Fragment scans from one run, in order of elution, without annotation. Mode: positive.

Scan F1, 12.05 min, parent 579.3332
mass/charge = 126.031 153.083 175.101 216.061 241.993 242.940 251.119 255.046 277.119 277.205 301.137 319.221 323.193 327.222 329.272 343.209 351.228 352.271 353.164 364.820 373.231 398.118 414.249 453.321 495.249 508.169 535.336 579.334
RA = 11 12 14 12 13 17 10 11 12 14 11 12 16 26 11 15 12 10 13 10 10 16 10 12 12 12 12 100

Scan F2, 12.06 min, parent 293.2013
mass/charge = 95.089 98.965 115.961 116.970 117.957 119.951 126.962 127.953 133.972 153.068 156.986 158.961 162.120 165.121 169.153 175.986 182.017 211.936 212.942 229.951 231.029 231.942 247.967 248.969 249.962 260.151 269.045 274.218
RA = 12 11 100 12 64 20 18 12 11 11 10 23 9 11 10 11 9 20 12 28 9 17 10 10 19 10 10 9

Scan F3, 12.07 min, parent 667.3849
mass/charge = 97.100 121.071 121.099 126.972 131.031 164.998 237.788 255.046 283.256 301.111 301.204 315.180 321.229 343.205 349.219 362.999 365.125 413.247 423.169 436.160 472.138 485.376 552.329 558.435 664.592 665.395 665.527 667.387
RA = 15 12 10 10 12 10 12 10 10 10 9 15 10 14 11 11 19 11 10 11 11 9 9 12 15 15 9 100

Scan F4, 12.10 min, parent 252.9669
mass/charge = 78.927 97.064 97.948 98.960 112.105 115.959 115.981 116.970 117.956 118.961 119.953 125.958 126.966 130.163 133.971 156.130 183.024 194.072 205.047 208.112 212.233 213.234 229.945 237.117 251.125
RA = 13 14 6 10 12 100 8 13 77 15 21 7 12 8 5 9 8 8 8 7 10 10 11 12 7

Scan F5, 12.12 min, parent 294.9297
mass/charge = 115.961 117.957 117.985 118.965 119.952 125.984 133.062 133.970 135.967 150.119 155.057 158.960 161.047 167.994 185.130 185.962 192.869 195.111 195.956 211.938 213.936 229.950 231.944 247.960 249.147 249.956 250.112 263.134
RA = 100 95 10 17 28 7 10 20 14 8 7 11 9 8 8 7 7 8 7 16 11 25 11 11 8 7 8 7

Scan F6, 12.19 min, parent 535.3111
mass/charge = 111.118 136.972 195.122 206.970 232.060 233.075 243.244 271.149 290.798 297.106 301.206 318.785 325.219 330.202 337.804 349.249 352.790 353.226 364.801 365.198 389.134 399.143 408.772 408.802 424.818 471.168 533.353 535.307
RA = 11 9 9 9 10 11 8 10 9 9 20 18 8 8 8 8 10 9 11 13 10 8 9 12 8 9 13 100

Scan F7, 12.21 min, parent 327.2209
mass/charge = 98.955 101.068 115.960 117.957 118.964 125.060 126.962 201.888 210.881 215.885 220.866 222.860 228.891 232.846 233.891 235.899 238.873 240.866 241.859 243.879 244.878 256.883 261.886 263.880 265.882 292.056 325.204 327.221
RA = 10 8 17 7 8 7 8 7 20 27 9 9 7 9 19 7 8 10 7 16 9 7 16 7 7 7 23 100

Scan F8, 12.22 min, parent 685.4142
mass/charge = 89.060 183.210 245.098 255.046 285.007 303.159 321.887 325.197 329.152 343.214 345.220 351.237 357.217 365.116 373.170 373.992 374.184 380.237 413.260 422.164 440.250 454.180 505.117 535.474 683.356 683.431 683.528 685.413
RA = 14 11 9 11 10 10 12 18 13 26 11 13 9 10 11 14 13 10 9 9 12 10 12 10 15 17 9 100

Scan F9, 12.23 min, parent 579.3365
mass/charge = 90.976 126.972 158.960 233.071 255.053 261.078 277.145 287.128 297.092 301.132 308.139 327.216 331.240 343.210 355.064 360.247 373.220 377.274 383.173 399.110 415.213 429.254 530.934 533.300 536.297 577.255 577.317 579.336
RA = 15 8 10 9 19 9 10 8 8 10 12 26 12 17 10 11 21 8 8 8 8 9 8 8 8 11 11 100

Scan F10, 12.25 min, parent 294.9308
mass/charge = 90.978 94.939 97.951 98.981 115.960 116.964 117.956 118.961 119.952 125.984 126.968 133.972 135.966 137.958 148.960 159.976 172.081 189.042 199.090 211.943 213.939 229.948 230.944 231.944 249.964 254.278 278.129 293.174
RA = 7 7 5 4 100 5 59 7 36 5 5 16 13 5 5 4 4 5 5 6 9 13 5 6 5 5 5 6

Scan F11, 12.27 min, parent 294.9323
mass/charge = 115.961 116.969 117.956 118.959 119.080 119.952 119.980 120.953 125.955 126.965 128.960 133.976 135.966 168.977 169.093 180.986 210.090 211.941 213.135 217.067 218.904 221.045 227.019 229.950 231.947 245.135 247.962 293.243
RA = 90 18 100 5 5 18 6 5 5 11 11 11 12 6 7 6 7 19 9 7 6 7 7 14 12 6 5 5

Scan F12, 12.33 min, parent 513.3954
mass/charge = 79.054 121.101 123.109 142.951 143.001 158.959 187.104 208.094 226.886 242.038 257.259 274.270 283.255 284.261 301.176 313.144 329.204 336.797 339.155 343.213 347.033 349.002 423.167 466.245 467.242 471.398 511.328 513.397
RA = 8 7 5 7 6 5 5 5 5 5 5 10 11 5 6 7 5 6 6 9 5 5 5 5 5 5 5 100

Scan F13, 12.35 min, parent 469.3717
mass/charge = 115.960 130.158 162.905 170.990 174.987 179.992 190.996 191.018 197.056 199.025 205.014 225.034 229.044 241.084 267.050 285.973 286.178 301.199 312.090 334.205 341.166 343.222 354.183 402.143 447.250 466.516 467.293 469.371
RA = 6 6 5 6 6 5 4 4 5 4 5 4 5 5 5 4 5 5 5 5 4 5 5 5 5 8 6 100

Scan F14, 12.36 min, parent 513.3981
mass/charge = 133.098 155.084 231.137 241.186 255.049 255.951 256.259 274.260 277.221 283.262 285.956 287.003 295.073 308.128 311.283 323.203 328.222 329.198 333.141 343.209 346.301 359.191 429.278 445.045 455.187 469.303 511.358 513.397
RA = 5 6 6 6 7 6 14 5 6 12 6 6 6 6 5 5 5 5 6 9 6 6 8 7 5 6 7 100

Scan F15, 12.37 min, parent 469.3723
mass/charge = 133.969 147.996 158.992 160.988 174.981 175.016 181.028 184.980 186.999 189.007 202.035 206.101 215.004 225.037 273.106 333.029 335.139 342.178 355.179 373.073 376.240 379.219 401.124 402.185 421.293 430.189 467.524 469.372
RA = 4 3 5 4 3 4 3 4 4 4 4 3 3 4 4 3 5 4 3 4 4 3 3 3 4 4 3 100

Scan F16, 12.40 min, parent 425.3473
mass/charge = 116.973 117.954 126.963 130.997 139.005 143.995 144.096 155.010 158.990 167.031 174.986 176.978 185.003 186.018 189.001 193.015 203.014 209.079 227.047 229.046 236.122 251.099 287.154 323.145 343.178 381.182 397.204 425.345
RA = 8 8 8 8 8 7 7 7 7 11 19 10 16 7 8 11 13 9 9 7 8 10 9 7 13 10 8 100

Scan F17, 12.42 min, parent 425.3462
mass/charge = 115.962 116.980 126.976 128.962 130.999 139.005 142.996 152.990 153.015 157.015 158.986 167.028 170.988 171.991 172.984 174.983 176.979 184.981 185.006 188.998 190.995 195.059 213.035 230.047 237.102 273.099 377.209 425.346
RA = 8 9 7 6 12 11 13 6 9 6 7 10 13 6 7 11 8 7 18 15 7 9 14 9 10 6 6 100

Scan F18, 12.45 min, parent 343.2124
mass/charge = 95.083 110.094 116.069 119.084 158.972 159.112 165.094 174.984 181.095 194.877 199.140 201.165 227.102 251.023 259.163 263.153 287.147 295.186 299.183 300.189 301.176 324.108 325.250 340.103 341.163 341.195 341.255 343.211
RA = 10 10 9 20 7 8 13 7 7 8 8 9 8 8 9 8 8 8 13 8 7 9 9 8 10 24 8 100

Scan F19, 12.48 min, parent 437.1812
mass/charge = 117.978 130.997 140.996 153.018 159.107 160.983 167.057 169.049 170.989 177.023 198.994 200.999 203.022 243.097 270.779 279.802 284.077 295.175 301.170 301.199 310.092 313.173 355.179 368.217 373.188 435.275 435.309 437.181
RA = 8 8 8 9 7 8 8 9 15 10 9 7 8 8 8 7 8 8 7 8 9 7 9 8 8 7 14 100

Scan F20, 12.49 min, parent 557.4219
mass/charge = 169.098 180.011 233.073 240.073 249.122 259.117 263.308 285.120 299.185 301.127 305.260 321.137 327.188 342.225 343.215 359.108 375.172 377.254 383.281 385.140 473.316 495.181 495.831 511.345 515.335 554.469 555.523 557.423
RA = 7 6 8 6 10 7 8 6 8 7 8 8 6 6 6 8 6 6 7 6 6 6 6 6 6 6 7 100

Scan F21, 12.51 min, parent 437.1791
mass/charge = 142.982 145.007 149.022 159.074 175.003 187.025 191.892 195.061 195.111 258.178 270.098 275.113 301.141 304.253 307.134 312.128 313.160 316.159 325.199 327.214 375.183 378.270 389.184 403.237 409.218 435.130 435.193 437.180
RA = 8 8 8 9 12 9 9 8 8 10 12 8 8 10 8 9 10 9 13 11 10 8 8 10 8 8 9 100

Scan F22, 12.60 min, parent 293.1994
mass/charge = 76.930 78.927 100.950 110.104 115.961 116.967 117.957 119.952 121.096 133.102 133.974 136.082 149.058 158.957 159.021 160.081 178.982 179.976 185.960 211.939 220.120 220.173 229.950 231.943 239.946 247.961 252.152 291.269
RA = 9 9 7 6 100 14 83 12 8 11 18 7 7 7 8 7 7 7 14 29 7 8 17 13 7 8 7 7

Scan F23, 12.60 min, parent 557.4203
mass/charge = 142.097 144.058 171.039 188.987 203.021 228.917 229.152 231.088 241.034 260.117 261.112 286.935 289.949 311.279 315.191 325.201 327.212 348.152 353.229 354.979 356.104 379.260 387.100 406.324 491.370 493.204 555.326 557.420
RA = 9 7 7 7 7 6 8 6 6 7 7 6 6 6 6 12 8 6 6 10 7 7 7 6 7 7 6 100

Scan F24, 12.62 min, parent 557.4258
mass/charge = 133.886 168.034 203.033 267.088 281.153 287.150 291.183 312.803 313.155 319.174 325.128 327.220 341.189 343.216 373.226 389.254 418.240 421.256 429.150 441.148 446.400 500.204 511.429 517.159 520.015 554.262 555.353 557.423
RA = 8 9 6 8 7 7 10 7 7 10 9 9 6 6 6 10 8 8 7 8 6 7 6 6 7 6 7 100

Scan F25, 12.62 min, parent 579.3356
mass/charge = 140.064 159.054 195.060 203.056 214.110 253.109 255.049 271.872 277.065 289.144 293.109 295.254 301.134 311.100 327.217 335.113 343.216 347.140 371.149 381.182 385.233 397.101 414.163 443.227 493.220 497.243 577.435 579.332
RA = 10 12 8 9 9 9 9 8 9 8 11 10 21 8 9 8 12 11 9 8 8 8 11 11 8 9 9 100

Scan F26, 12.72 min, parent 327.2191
mass/charge = 115.957 116.964 118.964 133.974 192.868 199.891 202.864 210.875 215.883 217.879 219.877 220.861 224.866 228.885 230.859 233.858 233.896 234.856 234.893 235.885 238.870 240.866 243.875 245.883 246.883 261.887 325.199 327.218
RA = 11 5 9 6 9 5 11 13 13 5 8 13 6 14 15 7 13 7 8 7 22 8 16 6 5 14 15 100

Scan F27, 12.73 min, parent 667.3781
mass/charge = 109.099 182.886 198.997 204.051 233.068 271.138 281.032 295.089 309.101 312.293 315.188 319.216 321.226 336.118 343.219 349.183 373.213 470.107 477.249 484.354 485.347 535.462 536.454 547.227 557.439 622.551 663.514 667.383
RA = 16 18 15 14 12 14 11 20 14 12 17 14 12 12 12 14 27 12 23 12 14 14 15 15 24 15 13 100

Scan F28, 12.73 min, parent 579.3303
mass/charge = 90.974 107.962 135.003 182.123 197.120 252.155 271.157 275.106 277.134 302.131 327.213 328.215 330.244 343.218 373.221 374.219 381.166 409.217 411.287 432.127 438.256 445.153 469.207 472.498 474.106 495.923 511.074 579.330
RA = 11 13 11 11 10 12 10 10 9 12 21 12 11 15 14 19 14 11 10 11 13 12 12 12 11 12 9 100

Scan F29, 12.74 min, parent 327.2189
mass/charge = 106.084 112.984 117.961 126.965 128.956 158.961 174.861 192.863 194.863 202.859 210.878 215.884 220.863 222.857 230.863 232.850 233.893 235.889 237.894 238.873 240.867 245.872 251.901 261.884 282.270 287.185 325.203 327.218
RA = 5 6 5 10 5 6 5 9 9 8 13 16 15 8 5 6 19 9 5 5 9 13 6 7 5 5 13 100

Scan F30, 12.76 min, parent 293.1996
mass/charge = 76.933 110.068 113.077 115.960 115.983 116.963 117.957 119.952 125.961 128.960 133.968 135.970 157.985 158.956 164.087 182.845 185.955 191.138 192.145 195.961 198.983 211.939 229.948 231.947 237.106 244.133 247.955 291.081
RA = 11 11 9 100 13 22 84 14 9 9 29 9 10 10 9 9 11 11 9 10 9 9 21 10 11 10 16 9

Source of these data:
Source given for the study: environmental samples
Instrument: maXis
Preparation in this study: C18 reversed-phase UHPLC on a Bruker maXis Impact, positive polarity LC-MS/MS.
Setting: cave
Material: bacterial isolate
Dataset: Cave Bacteria Metabolic Profiling
MassIVE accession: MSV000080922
